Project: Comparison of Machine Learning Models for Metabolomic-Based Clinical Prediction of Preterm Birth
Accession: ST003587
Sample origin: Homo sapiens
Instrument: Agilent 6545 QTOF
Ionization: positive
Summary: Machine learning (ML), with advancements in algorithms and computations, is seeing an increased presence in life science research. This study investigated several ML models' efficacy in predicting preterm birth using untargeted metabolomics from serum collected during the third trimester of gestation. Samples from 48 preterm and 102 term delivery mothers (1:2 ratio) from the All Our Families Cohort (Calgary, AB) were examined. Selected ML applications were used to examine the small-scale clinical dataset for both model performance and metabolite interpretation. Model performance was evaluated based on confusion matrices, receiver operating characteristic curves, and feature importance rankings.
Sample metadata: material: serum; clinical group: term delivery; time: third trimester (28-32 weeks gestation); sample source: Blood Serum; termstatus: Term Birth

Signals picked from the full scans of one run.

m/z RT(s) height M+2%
723.484 596 3.0e3 -
365.192 596 8.3e2 -
333.166 596 7.0e2 -
439.207 596 6.5e2 -
373.236 596 1.0e3 -
317.207 597 9.2e2 -
315.193 598 1.4e3 -
546.353 598 1.2e3 -
405.187 598 6.8e2 -
310.156 598 4.9e3 26
489.338 598 2.7e3 -
101.950 598 1.6e3 -
274.179 598 7.3e2 -
393.157 598 1.3e3 -
332.220 598 9.2e2 -
107.967 598 8.6e2 -
449.148 598 6.7e2 -
328.178 598 6.5e2 -
185.588 599 3.2e3 -
299.161 599 2.2e3 -
161.096 599 1.8e3 -
194.593 599 1.7e3 -
237.111 599 6.4e2 -
249.183 599 1.8e3 -
206.101 599 1.6e3 -
142.976 599 1.3e3 -
215.106 599 1.3e3 -
124.964 599 1.0e3 -
209.117 599 1.0e3 -
269.137 599 8.4e2 -
490.310 599 3.1e3 -
370.257 599 2.5e3 -
570.357 599 8.7e2 -
294.206 599 8.0e2 -
363.156 599 6.6e2 -
331.187 600 4.9e3 -
629.396 600 6.5e2 -
186.185 601 1.0e3 -
487.832 601 1.0e3 -
351.212 601 8.4e2 -
